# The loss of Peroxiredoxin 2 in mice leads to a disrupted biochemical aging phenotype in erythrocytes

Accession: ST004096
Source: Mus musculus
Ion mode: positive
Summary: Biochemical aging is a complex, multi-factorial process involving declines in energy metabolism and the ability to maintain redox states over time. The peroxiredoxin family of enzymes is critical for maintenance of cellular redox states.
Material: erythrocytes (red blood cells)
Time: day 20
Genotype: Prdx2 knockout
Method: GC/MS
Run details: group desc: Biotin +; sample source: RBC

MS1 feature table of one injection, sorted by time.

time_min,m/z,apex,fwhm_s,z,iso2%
9.46,128.3,9.4e4,1,-,-
9.47,133.2,7.6e4,3,-,-
9.47,100.1,7.5e4,1,-,-
9.47,55.2,6.3e4,1,-,-
9.50,299.2,8.1e4,1,-,-
9.50,281.2,9.0e4,3,-,-
9.50,129.0,7.2e4,2,-,-
9.51,86.2,1.3e5,2,-,-
9.54,72.8,2.6e5,2,-,-
9.54,206.8,2.8e5,2,-,-
9.56,317.5,2.2e5,1,-,-
9.56,100.1,1.3e5,1,-,-
9.56,345.2,9.7e4,1,-,-
9.56,75.7,9.6e4,2,-,-
9.56,59.0,7.2e4,3,-,-
9.57,211.1,3.0e5,1,1,-
9.57,216.2,2.8e5,1,-,-
9.57,146.2,2.5e5,1,-,-
9.57,155.2,2.4e5,1,-,-
9.57,133.1,2.3e5,1,-,-
9.57,225.9,2.3e5,1,-,-
9.57,139.0,1.9e5,2,-,-
9.57,202.2,1.7e5,1,-,-
9.57,187.9,1.6e5,3,-,-
9.57,129.1,1.4e5,1,-,-
9.57,217.2,1.4e5,1,-,-
9.57,218.2,1.2e5,1,-,-
9.57,127.3,1.1e5,2,-,-
9.57,145.0,9.7e4,1,-,-
9.57,172.2,8.9e4,1,-,-
9.57,189.2,8.9e4,1,-,-
9.57,113.0,8.8e4,1,-,-
9.57,190.2,8.4e4,1,-,-
9.57,301.1,8.3e4,1,-,-
9.57,130.1,7.4e4,1,-,-
9.57,316.3,7.0e4,2,-,-
9.57,206.0,6.6e4,3,-,-
9.57,211.3,2.5e5,2,-,-
9.57,188.3,2.1e5,1,-,-
9.57,316.9,1.8e5,2,-,-
9.57,131.1,1.6e5,1,-,-
9.57,215.7,1.6e5,1,-,-
9.57,209.0,1.3e5,1,-,-
9.57,225.2,1.1e5,2,-,-
9.57,139.2,9.5e4,2,-,-
9.57,329.4,7.1e4,1,-,-
9.57,125.8,1.2e5,2,-,-
9.59,281.2,1.0e5,1,-,-
9.61,206.3,6.6e4,5,-,-
9.61,149.4,6.6e4,1,-,-
9.63,191.1,6.4e4,3,-,-
9.64,96.9,8.6e4,2,-,-
9.67,76.8,9.1e4,3,-,-
9.67,96.0,6.6e4,2,-,-
9.68,281.1,9.3e4,2,-,-
9.72,269.2,1.6e5,1,-,-
9.72,266.8,7.5e4,2,-,-
9.72,170.8,7.2e4,2,-,-
9.72,61.1,2.8e5,1,1,8
9.72,187.2,2.1e5,1,-,-
9.72,128.1,2.0e5,1,-,-
9.72,185.3,1.7e5,2,-,-
9.72,286.2,1.6e5,1,1,-
9.72,105.0,1.5e5,1,-,-
9.72,268.2,1.4e5,1,-,-
9.72,85.1,1.4e5,1,-,-
9.72,159.2,1.3e5,1,-,-
9.72,58.1,1.3e5,1,-,-
9.72,126.4,1.2e5,1,-,-
9.72,285.2,9.3e4,2,-,-
9.72,274.3,8.6e4,1,-,-
9.72,86.1,8.2e4,2,-,-
9.72,107.1,8.2e4,1,-,-
9.72,186.3,8.1e4,1,-,-
9.72,266.0,7.8e4,1,-,-
9.72,215.3,7.7e4,1,-,-
9.72,100.2,6.9e4,1,-,-
9.72,244.2,6.7e4,1,1,-
9.72,251.0,6.7e4,1,-,-
9.72,155.1,6.3e4,1,-,-
9.72,81.1,3.1e5,1,-,-
9.72,67.1,2.6e5,1,-,-
9.72,97.2,2.4e5,1,-,-
9.72,70.1,2.4e5,1,-,-
9.72,98.1,2.3e5,1,-,-
9.72,95.2,2.3e5,1,-,-
9.72,243.3,2.0e5,1,-,-
9.72,59.1,2.0e5,1,-,-
9.72,71.1,1.9e5,1,-,-
9.72,84.1,1.5e5,1,-,-
9.72,68.2,1.4e5,1,-,-
9.72,99.0,1.4e5,1,-,-
9.72,115.0,1.3e5,1,-,-
9.72,127.4,1.3e5,1,-,-
9.72,111.1,1.2e5,1,-,-
9.72,96.1,1.1e5,2,-,-
9.72,53.1,1.1e5,2,-,-
9.72,226.7,9.7e4,2,-,-
9.72,93.0,9.2e4,1,-,-
9.72,60.1,9.2e4,1,-,-
9.72,89.1,9.1e4,1,-,-
9.72,241.3,8.5e4,1,-,-
9.72,257.2,8.5e4,1,-,-
9.72,114.1,8.3e4,1,-,-
9.72,82.0,7.3e4,1,-,-
9.72,87.1,7.2e4,1,-,-
9.72,200.3,7.0e4,3,-,-
9.72,109.3,6.8e4,2,-,-
9.72,251.3,6.6e4,1,-,-
9.72,79.1,6.3e4,2,-,-
9.73,142.8,7.3e4,2,-,-
9.74,314.8,1.3e5,2,-,-
9.74,149.1,8.0e4,2,-,-
9.74,356.9,1.3e5,2,-,-
9.74,103.0,9.4e4,1,-,-
9.74,191.1,7.8e4,6,-,-
9.74,211.1,7.7e4,2,-,-
9.74,210.1,7.5e4,1,-,-
9.75,101.2,1.0e5,1,-,-
9.78,118.9,6.3e4,1,-,-
9.78,69.1,7.1e4,2,-,-
9.79,283.2,6.4e4,1,-,-
9.80,209.0,9.1e4,2,-,-
9.81,146.5,1.6e5,1,-,-
9.81,299.1,1.5e5,2,-,-
9.81,316.1,1.2e5,5,-,-
9.81,300.2,6.8e4,2,-,-
9.81,317.1,6.7e4,1,-,-
9.81,145.9,9.0e4,2,-,-
9.81,387.3,7.3e4,1,-,-
9.81,221.2,9.0e4,2,-,-
9.81,59.1,7.1e4,1,-,-
9.83,346.1,1.1e5,1,-,-
9.83,158.0,8.6e4,2,-,-
9.83,194.8,6.7e4,2,-,-
9.84,331.2,2.9e5,1,1,11
9.84,149.2,1.6e5,2,-,-
9.84,191.2,9.7e4,1,-,-
9.84,251.3,8.6e4,1,-,-
9.84,195.2,7.2e4,2,-,-
9.84,128.6,1.4e5,2,-,-
9.84,269.1,1.2e5,2,1,-
9.84,119.0,8.7e4,1,-,-
9.84,115.2,8.3e4,2,-,-
9.84,157.2,2.5e5,1,-,-
9.84,245.3,1.9e5,1,1,-
9.84,74.1,1.5e5,2,-,-
9.84,154.2,1.2e5,2,-,-
9.84,126.1,1.2e5,1,-,-
9.84,148.1,1.2e5,3,-,-
9.84,203.2,1.2e5,1,-,-
9.84,131.1,1.0e5,1,-,-
9.84,132.2,1.0e5,1,-,-
9.84,145.3,8.6e4,2,-,-
9.84,227.2,8.3e4,1,-,-
9.84,114.2,7.4e4,1,-,-
9.84,347.2,6.3e4,2,-,-
9.85,75.1,3.0e5,2,-,-
9.85,133.1,1.3e5,2,-,-
9.85,72.0,1.2e5,2,-,-
9.85,54.8,8.1e4,2,-,-
9.85,128.0,8.0e4,2,-,-
9.85,142.2,7.5e4,1,-,-
9.85,125.5,7.4e4,2,-,-
9.85,317.3,6.5e4,1,-,-
9.86,299.2,2.7e5,2,-,-
9.86,209.1,1.3e5,3,-,-
9.86,298.1,7.7e4,1,-,-
9.86,211.0,1.0e5,2,-,-
9.86,369.3,7.0e4,2,-,-
9.87,315.1,2.4e5,5,-,-
9.87,224.9,8.9e4,1,-,-
9.88,443.2,8.7e4,3,-,-
9.88,387.3,7.6e4,2,-,-
9.88,300.2,7.4e4,3,-,-
9.88,129.2,1.1e5,4,-,-
9.90,77.2,9.3e4,3,-,-
9.90,146.6,1.3e5,3,-,-
9.90,148.2,7.3e4,3,-,-
9.90,172.3,6.5e4,2,-,-
9.91,221.2,8.1e4,1,-,-
9.91,148.0,6.4e4,1,-,-
9.96,206.6,2.2e5,1,-,-
9.98,312.2,1.3e5,1,1,-
9.98,96.1,7.0e4,2,-,-
10.01,281.1,1.5e5,3,-,-
10.02,206.5,1.0e5,2,-,-
10.03,209.1,1.1e5,2,-,-
10.03,355.8,8.5e4,2,-,-
10.03,314.2,7.7e4,1,-,-
10.03,460.2,7.7e4,1,-,-
10.03,205.4,7.7e4,2,-,-
10.03,285.1,6.9e4,1,-,-
10.03,210.1,2.0e5,1,-,-
10.03,116.2,1.9e5,2,-,-
10.03,124.2,1.8e5,1,-,-
10.03,129.3,1.6e5,1,-,-
10.03,223.2,1.5e5,2,-,-
10.03,143.2,1.4e5,1,-,-
10.03,459.2,1.3e5,1,-,-
